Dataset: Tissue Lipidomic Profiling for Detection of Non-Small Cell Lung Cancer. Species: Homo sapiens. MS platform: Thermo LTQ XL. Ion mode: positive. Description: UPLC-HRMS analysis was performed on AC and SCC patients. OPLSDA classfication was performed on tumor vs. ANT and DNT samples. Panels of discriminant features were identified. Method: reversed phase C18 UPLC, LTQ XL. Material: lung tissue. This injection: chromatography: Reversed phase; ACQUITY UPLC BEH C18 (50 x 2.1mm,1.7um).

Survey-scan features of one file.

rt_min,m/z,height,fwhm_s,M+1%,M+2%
12.85,169.4691,2.5e4,9,-,-
12.85,763.8243,2.2e4,12,-,-
12.87,766.5739,1.8e5,15,-,-
12.87,762.6726,1.1e5,10,-,-
12.87,763.5543,5.7e4,12,-,-
12.87,764.5733,4.0e4,14,-,-
12.87,1380.1765,2.3e4,14,78,-
12.88,592.5660,2.3e5,15,39,-
12.88,763.6384,1.4e5,12,-,-
12.88,618.5816,1.2e5,24,-,-
12.88,172.3598,3.6e4,12,-,-
12.90,812.7025,3.3e4,5,-,-
12.90,193.8639,2.3e4,15,-,-
12.91,197.1975,8.5e4,17,-,-
12.91,840.6353,6.6e4,14,-,-
12.91,172.2485,5.1e4,8,-,-
12.91,1487.1885,4.0e4,13,81,-
12.91,199.0562,3.0e4,17,-,-
12.93,788.4223,4.2e4,15,-,-
12.93,762.5180,3.5e4,6,-,-
12.94,788.6859,1.6e5,22,50,15
12.94,788.5474,1.5e5,23,45,-
12.94,788.5311,1.1e5,19,50,-
12.94,199.0587,4.0e4,19,-,-
12.94,429.5767,3.6e4,15,-,-
12.94,788.8036,3.3e4,7,-,-
12.94,966.5434,3.3e4,17,-,-
12.94,789.7688,3.1e4,11,-,-
12.95,788.7436,5.8e4,21,55,-
12.95,788.8249,3.8e4,4,-,-
12.97,789.5835,2.2e5,17,-,-
12.97,788.5044,7.6e4,12,46,-
12.97,788.7265,7.0e4,11,60,-
12.97,759.6824,5.8e4,4,52,-
12.97,788.7775,5.6e4,17,48,-
12.97,788.4489,4.8e4,17,91,-
12.97,648.5557,4.7e4,35,-,-
12.97,788.3720,3.3e4,16,104,-
12.97,789.4520,2.7e4,12,99,-
12.98,283.7561,1.1e5,28,-,-
12.98,197.1569,9.1e4,21,-,-
12.98,788.9004,3.1e4,17,-,-
12.98,788.3292,3.1e4,7,148,-
12.98,812.1159,2.3e4,9,-,-
13.00,789.6684,9.8e4,10,-,-
13.00,175.1395,9.0e4,9,-,-
13.00,199.0612,5.1e4,12,-,-
13.00,197.4074,4.2e4,21,-,-
13.00,788.9407,4.0e4,15,-,-
13.00,775.5688,3.8e4,32,-,-
13.00,789.5214,3.5e4,7,-,-
13.00,904.5845,3.3e4,14,-,-
13.00,788.3507,2.6e4,16,97,-
13.00,789.4231,2.2e4,10,-,-
13.01,788.2703,2.8e4,10,-,-
13.01,788.8213,2.8e4,9,-,-
13.01,787.6171,2.7e4,17,-,-
13.01,789.7767,2.5e4,10,-,-
13.03,197.1909,8.4e4,14,-,-
13.03,175.2509,7.6e4,10,-,-
13.03,788.8798,3.6e4,16,-,-
13.03,788.3642,2.9e4,16,-,-
13.03,759.6936,2.7e4,15,73,-
13.03,175.3618,2.2e4,8,-,-
13.04,839.6339,2.2e5,17,-,-
13.04,788.5541,1.8e5,14,33,-
13.04,788.6923,1.4e5,12,-,-
13.04,812.6980,1.1e5,6,-,-
13.04,789.5578,8.0e4,21,-,-
13.04,788.4378,5.6e4,15,105,-
13.04,788.2832,3.6e4,10,140,-
13.04,791.5777,3.2e4,10,-,-
13.04,788.3420,2.6e4,11,117,-
13.04,197.2821,2.5e4,16,-,-
13.06,788.5379,8.2e4,13,-,-
13.06,273.5078,4.8e4,9,-,-
13.06,788.3181,3.1e4,8,-,-
13.07,788.5128,9.3e4,17,48,-
13.07,788.7180,9.2e4,18,50,-
13.07,788.7620,7.7e4,16,-,-
13.07,788.4865,6.4e4,16,38,-
13.07,788.8008,6.1e4,4,61,-
13.07,789.7356,4.3e4,8,-,-
13.07,811.8627,3.4e4,5,-,-
13.07,789.4733,3.3e4,14,114,-
13.07,788.8910,2.7e4,14,-,-
13.07,781.5965,2.4e4,21,-,-
13.09,644.5971,1.5e5,19,39,-
13.09,811.6182,1.0e5,21,56,-
13.09,789.5729,8.6e4,16,-,-
13.09,759.6747,7.9e4,16,-,-
13.09,760.5953,4.2e4,18,-,-
13.09,759.7037,3.8e4,15,-,-
13.09,200.0072,2.3e4,18,-,-
13.10,199.0638,5.7e4,24,-,-
13.11,814.6496,6.4e4,3,-,-
13.11,812.5920,5.1e4,23,-,-
13.11,811.5306,4.9e4,15,-,-
13.11,811.8110,4.4e4,18,-,-
13.11,788.2945,3.8e4,8,-,-
13.11,811.3354,3.1e4,9,113,-
13.11,759.5743,2.8e4,9,-,-
13.11,788.9537,2.7e4,14,-,-
13.13,881.6304,4.8e4,24,-,-
13.13,812.7696,3.1e4,20,-,-
13.13,177.8117,2.5e4,10,-,-
13.14,197.1929,7.7e4,7,-,-
13.14,788.4966,6.2e4,24,-,-
13.14,812.5994,5.0e4,15,-,-
13.14,824.1473,3.5e4,14,-,-
13.14,177.7002,2.9e4,9,-,-
13.14,812.7902,2.9e4,17,-,-
13.14,811.4238,2.8e4,6,-,-
13.16,202.9198,6.3e4,21,-,-
13.16,203.1704,3.1e4,19,-,-
13.16,812.7784,2.9e4,16,-,-
13.17,199.0676,4.4e4,11,-,-
13.17,788.5022,3.7e4,5,-,-
13.17,811.4479,3.0e4,10,178,-
13.17,882.6346,2.6e4,22,-,-
13.17,811.9150,2.5e4,5,-,-
13.19,811.7250,1.1e5,18,45,31
13.19,811.7507,1.1e5,14,45,-
13.19,890.6615,8.3e4,16,49,25
13.19,811.5831,6.0e4,16,52,-
13.19,815.6522,5.1e4,13,-,-
13.19,811.4415,3.2e4,15,184,-
13.20,812.6489,1.9e5,11,-,-
13.20,798.6366,1.7e5,26,49,-
13.20,812.6261,5.6e4,12,72,-
13.20,1217.9490,2.9e4,11,74,-
13.20,812.5312,2.4e4,6,-,-
13.22,811.7596,6.1e4,11,-,-
13.22,811.5175,3.8e4,22,56,-
13.22,811.8867,3.0e4,15,-,-
13.22,811.8693,2.8e4,11,53,-
13.23,770.5702,7.2e4,12,49,-
13.23,966.4994,2.2e4,12,-,-
13.25,812.7221,7.2e4,18,-,-
13.25,774.5652,6.5e4,49,-,-
13.25,811.8236,3.5e4,21,-,-
13.25,786.6969,3.3e4,6,-,-
13.25,736.6131,3.2e4,12,-,-
13.25,811.5005,3.1e4,18,-,-
13.25,785.5984,2.9e4,12,-,-
13.26,970.7182,2.1e5,12,-,-
13.26,833.6478,5.3e4,17,60,-
13.26,197.2008,4.9e4,4,-,-
13.26,785.7135,2.9e4,13,-,-
13.26,786.6229,2.4e4,7,-,-
13.30,971.7209,1.2e5,12,26,14
13.30,735.6089,1.1e5,14,-,-
13.30,840.6897,2.4e4,19,-,-
13.32,716.5586,5.7e4,18,46,-
13.33,102.1272,2.2e5,11,-,-
13.33,1263.8292,1.4e5,13,72,31
13.33,817.6386,7.6e4,18,-,-
13.33,811.7139,5.3e4,8,-,-
13.35,850.6669,1.5e5,19,49,-
13.35,197.1921,3.9e4,4,-,-
13.35,785.6087,3.0e4,10,-,-
13.35,824.6704,2.9e4,7,-,-
13.38,811.7399,3.4e4,10,46,-
13.38,199.0609,2.4e4,4,-,-
13.39,785.6842,6.4e4,15,-,-
13.39,785.6205,5.5e4,16,-,-
13.39,814.5970,3.5e4,6,47,-
13.41,730.5748,2.1e5,13,36,-
13.41,814.6079,4.6e4,12,43,-
13.41,810.6371,3.8e4,13,-,-
13.41,1280.8561,3.1e4,15,88,-
13.42,842.6521,5.2e4,25,26,-
13.44,823.6388,1.6e5,15,-,-
13.47,592.5655,2.7e4,15,-,-
13.47,898.6661,2.4e4,16,61,-
13.48,804.5750,1.0e5,38,39,-
13.48,619.5484,4.6e4,14,-,-
13.48,123.0549,3.0e4,27,-,-
13.48,227.1643,2.3e4,32,-,-
13.50,636.5556,4.0e4,33,-,-
13.53,237.0916,1.9e5,39,-,-
13.54,177.0338,9.9e4,36,-,-
13.54,756.5812,5.4e4,16,17,-
13.54,688.5749,2.5e4,15,-,-
13.56,618.5455,1.2e5,16,-,-
13.56,171.1491,6.3e4,32,-,-
13.56,1238.8181,6.3e4,15,-,-
13.57,174.1600,4.8e4,28,-,-
13.57,618.5811,2.4e4,16,58,-
13.59,644.5616,1.1e5,24,34,-
13.59,610.6240,4.9e4,16,42,-
13.61,311.0135,8.6e4,29,-,-
13.61,689.6552,2.8e4,16,40,-
13.62,118.0858,1.0e5,58,-,-
13.62,1237.8149,9.0e4,17,-,-
13.62,429.4046,8.0e4,22,20,-
13.62,184.0733,3.8e4,25,-,-
13.62,1254.8416,2.7e4,18,74,30
13.62,774.6017,2.4e4,20,-,-
13.62,1239.8208,2.3e4,16,-,-
